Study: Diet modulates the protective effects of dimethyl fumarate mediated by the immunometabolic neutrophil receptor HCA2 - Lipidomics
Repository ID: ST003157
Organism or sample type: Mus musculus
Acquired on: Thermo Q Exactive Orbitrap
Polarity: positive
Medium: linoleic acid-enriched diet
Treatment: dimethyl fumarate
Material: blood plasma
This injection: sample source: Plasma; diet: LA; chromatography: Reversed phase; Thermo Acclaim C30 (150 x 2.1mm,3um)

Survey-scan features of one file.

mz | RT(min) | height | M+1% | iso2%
820.620 | 14.16 | 1.2e6 | 34 | -
506.530 | 14.16 | 9.8e5 | 37 | -
886.631 | 14.16 | 5.1e5 | 48 | -
998.606 | 14.16 | 3.6e5 | 75 | 31
1134.791 | 14.16 | 2.0e5 | 54 | -
840.564 | 14.16 | 1.8e5 | - | -
824.615 | 14.20 | 7.8e6 | 49 | -
862.630 | 14.20 | 7.0e6 | 54 | -
804.591 | 14.20 | 3.3e6 | 56 | -
864.647 | 14.20 | 3.0e6 | 54 | -
892.602 | 14.20 | 2.2e6 | 51 | 15
930.618 | 14.20 | 1.7e6 | 56 | 19
772.622 | 14.20 | 1.4e6 | - | -
826.572 | 14.20 | 7.5e5 | 57 | -
848.557 | 14.20 | 5.2e5 | 57 | -
960.590 | 14.20 | 4.7e5 | 59 | -
1028.578 | 14.20 | 3.6e5 | 48 | -
794.605 | 14.20 | 3.4e5 | - | -
847.669 | 14.20 | 3.3e5 | - | -
1171.781 | 14.20 | 2.6e5 | 60 | -
916.542 | 14.20 | 2.5e5 | - | -
909.592 | 14.20 | 2.3e5 | 55 | -
984.529 | 14.20 | 2.2e5 | 43 | -
956.633 | 14.20 | 2.1e5 | - | -
1066.593 | 14.20 | 2.0e5 | 106 | 54
920.589 | 14.20 | 1.9e5 | - | -
1295.365 | 14.20 | 1.9e5 | 94 | 92
1149.801 | 14.20 | 1.8e5 | - | -
866.663 | 14.24 | 4.7e6 | 55 | 18
870.635 | 14.24 | 1.8e6 | 52 | -
825.686 | 14.24 | 1.0e6 | 57 | 18
888.645 | 14.24 | 8.2e5 | - | -
1096.565 | 14.24 | 2.5e5 | 48 | -
938.622 | 14.24 | 2.2e5 | - | -
882.571 | 14.24 | 1.8e5 | 51 | -
848.652 | 14.29 | 8.9e6 | 56 | -
818.646 | 14.29 | 3.0e6 | 58 | 15
968.711 | 14.29 | 3.8e5 | 68 | -
884.574 | 14.29 | 3.1e5 | 47 | -
857.638 | 14.29 | 3.0e5 | 56 | -
878.662 | 14.29 | 2.9e5 | 59 | -
705.563 | 14.29 | 2.4e5 | 48 | -
815.215 | 14.29 | 1.9e5 | - | -
666.639 | 14.32 | 3.5e6 | 44 | 12
778.656 | 14.32 | 1.1e6 | 50 | 17
796.669 | 14.32 | 7.7e5 | 58 | -
648.628 | 14.32 | 6.3e5 | 56 | -
616.602 | 14.32 | 5.2e5 | 49 | -
768.626 | 14.32 | 3.2e5 | 52 | -
918.662 | 14.32 | 2.5e5 | - | -
822.637 | 14.36 | 4.8e6 | 53 | -
828.693 | 14.36 | 3.9e6 | 53 | 11
641.587 | 14.36 | 1.2e6 | 45 | 13
1181.825 | 14.36 | 6.7e5 | 75 | -
936.704 | 14.36 | 6.6e5 | 71 | 17
685.550 | 14.36 | 5.8e5 | - | -
576.535 | 14.36 | 5.7e5 | - | -
844.619 | 14.36 | 5.2e5 | - | -
1203.807 | 14.36 | 4.6e5 | 81 | -
690.507 | 14.36 | 2.7e5 | - | -
712.488 | 14.36 | 2.2e5 | - | -
1164.553 | 14.36 | 1.9e5 | - | -
1078.974 | 14.41 | 8.7e6 | 78 | 33
569.432 | 14.41 | 8.7e6 | 38 | 8
531.477 | 14.41 | 7.7e6 | 41 | -
1083.929 | 14.41 | 4.8e6 | 72 | 30
782.606 | 14.41 | 3.1e6 | 51 | -
535.472 | 14.41 | 7.9e5 | - | -
1099.903 | 14.41 | 4.7e5 | 64 | -
832.621 | 14.41 | 4.5e5 | - | -
894.558 | 14.41 | 2.2e5 | - | -
912.608 | 14.41 | 1.9e5 | - | -
591.495 | 14.48 | 3.9e6 | 34 | -
756.590 | 14.48 | 3.6e6 | 42 | -
752.639 | 14.48 | 1.3e6 | 47 | -
548.539 | 14.48 | 1.0e6 | - | -
492.441 | 14.48 | 7.0e5 | - | -
479.409 | 14.48 | 6.6e5 | - | -
778.572 | 14.48 | 6.5e5 | 47 | -
1121.965 | 14.48 | 6.0e5 | - | -
800.553 | 14.48 | 4.8e5 | - | -
957.626 | 14.48 | 4.5e5 | - | -
1025.614 | 14.48 | 3.8e5 | - | -
963.725 | 14.48 | 2.5e5 | - | -
704.558 | 14.48 | 2.3e5 | - | -
838.591 | 14.48 | 2.2e5 | 60 | -
986.720 | 14.52 | 9.8e6 | 66 | 23
748.621 | 14.52 | 6.8e6 | 47 | 13
821.650 | 14.52 | 4.2e6 | - | -
802.676 | 14.52 | 3.3e6 | 40 | -
1147.981 | 14.52 | 2.5e6 | 72 | -
640.623 | 14.52 | 2.4e6 | 47 | -
1485.922 | 14.52 | 1.9e6 | - | -
889.639 | 14.52 | 1.0e6 | 53 | -
615.570 | 14.52 | 9.8e5 | 37 | -
663.453 | 14.52 | 9.8e5 | 41 | 10
1502.949 | 14.52 | 9.7e5 | - | -
1008.702 | 14.52 | 9.1e5 | - | -
793.634 | 14.52 | 8.7e5 | - | -
770.649 | 14.52 | 8.3e5 | 58 | -
622.612 | 14.52 | 8.1e5 | - | -
1472.920 | 14.52 | 4.3e5 | 72 | -
798.599 | 14.52 | 3.8e5 | - | -
590.586 | 14.52 | 3.5e5 | 51 | -
1494.901 | 14.52 | 2.8e5 | - | -
1510.931 | 14.52 | 2.6e5 | - | -
1098.670 | 14.52 | 2.2e5 | - | -
612.556 | 14.58 | 8.2e6 | 41 | 9
730.574 | 14.58 | 4.1e6 | 52 | -
1212.034 | 14.58 | 3.5e6 | 88 | 38
667.526 | 14.58 | 3.1e6 | 44 | -
1173.998 | 14.58 | 1.1e6 | 91 | -
313.273 | 14.58 | 9.9e5 | - | -
662.571 | 14.58 | 9.8e5 | 55 | -
752.556 | 14.58 | 8.4e5 | 51 | -
685.498 | 14.58 | 5.7e5 | - | -
774.540 | 14.58 | 5.5e5 | - | -
627.534 | 14.58 | 5.0e5 | - | -
589.555 | 14.58 | 3.0e5 | 42 | -
806.605 | 14.63 | 7.2e6 | 54 | 13
1239.056 | 14.63 | 5.1e6 | 49 | 20
1265.067 | 14.63 | 4.5e6 | - | -
339.289 | 14.63 | 4.2e6 | 22 | -
659.500 | 14.63 | 2.0e6 | - | -
828.587 | 14.63 | 1.2e6 | - | -
621.545 | 14.63 | 1.1e6 | 41 | -
665.586 | 14.63 | 9.5e5 | 40 | -
711.514 | 14.63 | 9.0e5 | - | -
972.733 | 14.63 | 9.0e5 | 66 | -
770.604 | 14.63 | 6.9e5 | 42 | -
657.584 | 14.63 | 6.2e5 | - | -
994.714 | 14.63 | 5.7e5 | - | -
617.582 | 14.63 | 3.4e5 | 44 | -
864.605 | 14.63 | 3.3e5 | - | -
630.614 | 14.63 | 2.4e5 | - | -
686.554 | 14.63 | 2.1e5 | - | -
411.346 | 14.67 | 9.6e6 | 26 | -
439.377 | 14.67 | 8.5e6 | - | -
796.618 | 14.67 | 2.7e6 | 39 | -
872.649 | 14.67 | 2.3e6 | 67 | -
794.641 | 14.67 | 1.1e6 | - | -
846.632 | 14.72 | 6.1e6 | 52 | -
1446.182 | 14.72 | 4.0e6 | - | -
1039.628 | 14.72 | 1.1e6 | - | -
916.678 | 14.72 | 9.2e5 | - | -
813.765 | 14.77 | 8.4e6 | - | -
780.589 | 14.77 | 7.5e6 | 55 | -
1637.333 | 14.77 | 5.3e6 | - | -
1637.851 | 14.77 | 5.1e6 | 169 | -
2056.683 | 14.77 | 5.1e6 | - | -
1682.335 | 14.77 | 4.2e6 | 161 | -
828.645 | 14.77 | 3.0e6 | 56 | 26
1593.267 | 14.77 | 2.7e6 | 120 | 76
876.681 | 14.77 | 2.6e6 | 50 | -
1716.831 | 14.77 | 2.5e6 | 322 | -
776.590 | 14.77 | 2.0e6 | - | -
1659.311 | 14.77 | 1.8e6 | 116 | 70
1664.333 | 14.77 | 1.6e6 | - | -
1678.322 | 14.77 | 1.6e6 | 47 | -
1272.487 | 14.77 | 1.1e6 | 87 | -
1309.990 | 14.77 | 1.1e6 | 219 | -
1284.492 | 14.77 | 1.1e6 | 81 | -
1621.290 | 14.77 | 1.1e6 | - | -
917.669 | 14.77 | 1.1e6 | 41 | -
869.655 | 14.77 | 1.0e6 | 89 | -
1247.986 | 14.77 | 1.0e6 | - | -
1785.321 | 14.77 | 9.0e5 | - | -
1588.320 | 14.77 | 8.8e5 | - | -
1270.982 | 14.77 | 7.3e5 | 138 | -
904.153 | 14.77 | 6.8e5 | - | -
1613.337 | 14.77 | 6.4e5 | - | -
1248.492 | 14.77 | 5.8e5 | - | -
256.300 | 14.77 | 3.9e5 | - | -
1716.328 | 14.83 | 5.9e6 | 136 | 60
1275.996 | 14.83 | 4.4e6 | 199 | -
1231.515 | 14.83 | 3.9e6 | 102 | -
851.637 | 14.83 | 3.8e6 | 68 | 24
962.718 | 14.83 | 2.9e6 | 67 | -
836.164 | 14.83 | 2.7e6 | - | -
2298.595 | 14.83 | 2.7e6 | - | -
1578.623 | 14.83 | 2.6e6 | - | -
795.674 | 14.83 | 2.4e6 | 62 | -
744.625 | 14.83 | 2.2e6 | 36 | -
1984.961 | 14.83 | 1.6e6 | - | -
1719.336 | 14.83 | 1.5e6 | - | -
815.769 | 14.83 | 1.3e6 | - | -
1675.299 | 14.83 | 1.0e6 | 90 | -
872.732 | 14.83 | 8.7e5 | - | -
718.609 | 14.83 | 7.8e5 | - | -
1619.278 | 14.83 | 7.1e5 | - | -
1281.480 | 14.83 | 6.6e5 | - | -
897.635 | 14.83 | 6.3e5 | - | -
1547.264 | 14.83 | 5.4e5 | - | -
1679.817 | 14.83 | 5.2e5 | - | -
1273.992 | 14.83 | 5.0e5 | - | -
1506.898 | 14.89 | 7.8e6 | 85 | 47
1578.122 | 14.89 | 3.0e6 | 70 | -
1631.328 | 14.89 | 2.6e6 | 42 | -
591.570 | 14.89 | 2.2e6 | - | -
835.599 | 14.89 | 1.9e6 | - | -
1635.322 | 14.89 | 1.2e6 | 116 | -
1589.615 | 14.89 | 1.1e6 | - | -
1545.266 | 14.89 | 1.1e6 | - | -
874.665 | 14.89 | 8.9e5 | - | -
1182.776 | 14.89 | 8.0e5 | - | -
1258.475 | 14.89 | 5.9e5 | - | -
732.588 | 14.95 | 3.7e6 | 47 | -
1653.315 | 14.95 | 3.3e6 | 74 | 40
971.640 | 14.95 | 2.2e6 | 59 | -
585.429 | 14.95 | 1.8e6 | - | -
602.586 | 14.95 | 1.4e6 | - | -
429.372 | 14.95 | 9.1e5 | - | -
920.643 | 14.95 | 8.3e5 | 42 | -
620.596 | 14.95 | 7.7e5 | - | -
1040.632 | 14.95 | 6.8e5 | - | -
893.622 | 14.95 | 6.5e5 | - | -
754.570 | 14.95 | 5.4e5 | - | -
807.574 | 14.95 | 3.9e5 | - | -
1482.213 | 14.95 | 3.8e5 | - | -
842.661 | 15.00 | 8.0e6 | 51 | 17
1603.303 | 15.00 | 2.4e6 | 103 | 60
1228.998 | 15.00 | 1.6e6 | 127 | -
864.644 | 15.00 | 1.6e6 | 48 | -
654.566 | 15.00 | 1.2e6 | 37 | -
1262.990 | 15.00 | 1.0e6 | - | -
890.662 | 15.00 | 9.5e5 | - | -
1231.481 | 15.00 | 9.1e5 | - | -
995.727 | 15.00 | 8.4e5 | - | -
1607.271 | 15.00 | 6.8e5 | 67 | -
824.135 | 15.00 | 4.7e5 | - | -
1622.328 | 15.05 | 1.0e7 | 104 | 55
1625.284 | 15.05 | 4.6e6 | 95 | 47
1600.352 | 15.05 | 2.8e6 | 124 | 65
827.667 | 15.05 | 2.2e6 | 28 | -
906.616 | 15.05 | 2.2e6 | 60 | 21
1599.274 | 15.05 | 2.2e6 | 69 | -
819.693 | 15.05 | 1.9e6 | 50 | -
880.601 | 15.05 | 1.9e6 | 62 | -
1215.991 | 15.05 | 1.6e6 | 164 | -
1690.318 | 15.05 | 1.6e6 | 84 | 64
1217.974 | 15.05 | 1.4e6 | - | -
616.564 | 15.05 | 1.3e6 | 35 | -
1577.284 | 15.05 | 1.2e6 | 84 | -
823.157 | 15.05 | 9.5e5 | - | -
1610.306 | 15.05 | 9.4e5 | 92 | -
787.730 | 15.05 | 8.5e5 | - | -
1281.841 | 15.05 | 7.8e5 | 81 | -
787.767 | 15.05 | 7.5e5 | - | -
1694.283 | 15.05 | 5.8e5 | - | -
854.605 | 15.05 | 4.6e5 | - | -
828.585 | 15.05 | 4.5e5 | - | -
780.554 | 15.05 | 4.1e5 | - | -
1758.296 | 15.05 | 2.9e5 | - | -
797.621 | 15.05 | 2.2e5 | - | -
877.638 | 15.10 | 1.0e7 | 52 | 14
1596.312 | 15.10 | 8.9e6 | 98 | -
1574.329 | 15.10 | 3.1e6 | 94 | 48
945.626 | 15.10 | 2.2e6 | 50 | -
1203.986 | 15.10 | 1.6e6 | - | -
825.621 | 15.10 | 1.5e6 | 72 | 36
756.591 | 15.10 | 1.4e6 | 54 | -
670.635 | 15.10 | 1.3e6 | 47 | -
750.575 | 15.10 | 1.2e6 | - | -
1013.612 | 15.10 | 1.1e6 | 68 | -
894.629 | 15.10 | 9.2e5 | 57 | -
1569.270 | 15.10 | 9.0e5 | - | -
810.153 | 15.10 | 8.4e5 | - | -
867.610 | 15.10 | 7.2e5 | 67 | -
1081.599 | 15.10 | 7.1e5 | 54 | -
1431.183 | 15.10 | 6.9e5 | - | -
769.657 | 15.10 | 6.8e5 | - | -
826.568 | 15.10 | 6.6e5 | - | -
1591.245 | 15.10 | 6.6e5 | 99 | -
1618.271 | 15.10 | 5.8e5 | - | -
771.640 | 15.10 | 4.6e5 | - | -
959.639 | 15.10 | 4.6e5 | - | -
800.652 | 15.16 | 8.8e6 | 54 | 12
782.607 | 15.16 | 7.1e6 | 45 | 11
641.586 | 15.16 | 1.9e6 | 47 | -
804.587 | 15.16 | 1.2e6 | 47 | -
854.664 | 15.16 | 1.0e6 | 51 | -
836.616 | 15.16 | 5.9e5 | 48 | -
1149.592 | 15.16 | 3.6e5 | - | -
1619.327 | 15.21 | 1.1e7 | 108 | 63
1642.339 | 15.21 | 7.9e6 | 103 | 57
892.680 | 15.21 | 4.4e6 | 55 | 20
839.698 | 15.21 | 3.5e6 | 55 | 17
1648.300 | 15.21 | 3.3e6 | 106 | 67
612.608 | 15.21 | 2.9e6 | 45 | -
668.595 | 15.21 | 2.8e6 | 50 | -
669.543 | 15.21 | 1.7e6 | 57 | -
628.603 | 15.21 | 1.5e6 | 43 | -
900.651 | 15.21 | 1.3e6 | 54 | -
659.523 | 15.21 | 1.2e6 | 40 | -
648.629 | 15.21 | 1.1e6 | 58 | -
914.662 | 15.21 | 9.3e5 | 51 | -
646.613 | 15.21 | 7.9e5 | 52 | -
664.587 | 15.21 | 7.0e5 | - | -
1687.310 | 15.21 | 6.3e5 | - | -
264.268 | 15.21 | 3.8e5 | - | -
1755.301 | 15.21 | 2.6e5 | - | -
804.553 | 15.21 | 2.1e5 | - | -
685.537 | 15.26 | 1.7e6 | 45 | -
680.583 | 15.26 | 1.1e6 | 48 | -
861.683 | 15.26 | 1.0e6 | 40 | -
877.688 | 15.26 | 9.4e5 | - | -
1195.841 | 15.26 | 8.3e5 | 60 | -
1217.823 | 15.26 | 7.7e5 | 64 | -
1036.626 | 15.26 | 5.5e5 | - | -
774.602 | 15.26 | 4.0e5 | - | -
974.606 | 15.26 | 3.9e5 | - | -
968.637 | 15.26 | 3.2e5 | - | -
890.621 | 15.26 | 2.9e5 | - | -
1212.870 | 15.26 | 2.6e5 | - | -
1042.594 | 15.26 | 2.5e5 | - | -
878.587 | 15.26 | 2.1e5 | - | -
898.666 | 15.32 | 2.9e5 | - | -
996.743 | 15.36 | 7.3e5 | 66 | 22
555.581 | 15.36 | 5.0e5 | - | -
604.603 | 15.40 | 8.1e6 | 45 | 10
529.462 | 15.40 | 4.0e6 | 37 | 9
1590.310 | 15.40 | 2.8e6 | 103 | 56
671.523 | 15.40 | 2.6e6 | 49 | 10
666.568 | 15.40 | 1.9e6 | 45 | -
758.607 | 15.40 | 1.6e6 | 53 | -
586.593 | 15.40 | 1.4e6 | 44 | -
569.454 | 15.40 | 1.1e6 | 38 | -
545.457 | 15.40 | 6.7e5 | - | -
617.587 | 15.40 | 6.2e5 | 39 | -
473.399 | 15.40 | 6.0e5 | - | -
1010.612 | 15.40 | 4.6e5 | 51 | -
546.462 | 15.40 | 4.4e5 | - | -
643.582 | 15.40 | 3.9e5 | - | -
602.588 | 15.40 | 3.5e5 | 43 | -
942.622 | 15.40 | 3.0e5 | - | -
1487.940 | 15.40 | 2.6e5 | - | -
1078.598 | 15.40 | 2.4e5 | 69 | -
802.574 | 15.40 | 2.2e5 | - | -
843.713 | 15.40 | 2.2e5 | - | -
781.594 | 15.40 | 2.1e5 | - | -
620.598 | 15.40 | 2.0e5 | - | -
687.497 | 15.40 | 2.0e5 | - | -
866.664 | 15.45 | 4.1e6 | 61 | -
970.727 | 15.45 | 1.5e6 | 64 | 21
888.647 | 15.45 | 7.9e5 | 56 | -
874.632 | 15.45 | 7.7e5 | 52 | 22
622.614 | 15.45 | 5.3e5 | 47 | -
864.606 | 15.45 | 2.5e5 | - | -
992.709 | 15.45 | 2.5e5 | - | -
956.634 | 15.45 | 1.9e5 | 69 | -
1024.627 | 15.45 | 1.9e5 | 53 | -
906.260 | 15.50 | 5.0e6 | 86 | 79
850.668 | 15.50 | 4.0e6 | 53 | -
695.559 | 15.50 | 1.6e6 | 43 | -
654.640 | 15.50 | 1.4e6 | 51 | 11
1622.348 | 15.50 | 9.4e5 | - | -
872.651 | 15.50 | 8.0e5 | 55 | -
690.604 | 15.50 | 5.0e5 | - | -
813.766 | 15.50 | 3.6e5 | 52 | -
1020.765 | 15.50 | 3.5e5 | 57 | -
631.528 | 15.50 | 3.2e5 | 40 | -
636.629 | 15.50 | 3.1e5 | - | -
837.680 | 15.55 | 9.3e6 | 50 | 15
972.647 | 15.55 | 5.9e5 | 89 | -
1107.618 | 15.55 | 5.0e5 | 53 | -
657.544 | 15.55 | 3.5e5 | 46 | -
1109.632 | 15.55 | 3.4e5 | 57 | -
893.627 | 15.55 | 3.3e5 | - | -
1175.607 | 15.55 | 2.7e5 | 82 | 80
864.687 | 15.55 | 2.6e5 | 52 | -
562.520 | 15.55 | 2.1e5 | - | -
1053.648 | 15.55 | 2.0e5 | 66 | 52
1121.636 | 15.55 | 2.0e5 | - | -
1650.356 | 15.55 | 1.9e5 | 137 | 94
813.751 | 15.55 | 1.8e5 | - | -
758.643 | 15.55 | 1.8e5 | 50 | -
905.669 | 15.59 | 1.6e6 | 42 | 13
827.672 | 15.59 | 1.6e6 | 23 | -
647.520 | 15.59 | 1.3e6 | 39 | 11
1041.645 | 15.59 | 4.4e5 | 51 | -
750.409 | 15.59 | 4.0e5 | 58 | -
644.598 | 15.59 | 3.2e5 | - | -
831.700 | 15.59 | 2.5e5 | 32 | -
685.438 | 15.62 | 3.1e5 | 45 | -
1079.901 | 15.62 | 2.7e5 | 73 | -
868.680 | 15.64 | 3.8e6 | 51 | 16
1498.939 | 15.64 | 1.1e6 | 92 | 39
890.663 | 15.64 | 5.9e5 | - | -
1520.921 | 15.64 | 5.8e5 | 86 | 46
618.581 | 15.64 | 5.2e5 | - | -
1515.966 | 15.64 | 5.1e5 | 76 | 34
711.556 | 15.64 | 2.8e5 | 51 | -
596.598 | 15.64 | 2.3e5 | 46 | -
1339.885 | 15.64 | 1.9e5 | 98 | -
688.623 | 15.72 | 4.1e6 | 48 | 12
666.641 | 15.72 | 3.3e6 | 44 | 13
615.582 | 15.72 | 7.9e5 | 38 | -
988.739 | 15.72 | 4.7e5 | 73 | -
648.630 | 15.72 | 4.1e5 | 52 | -
830.605 | 15.72 | 2.2e5 | 55 | -
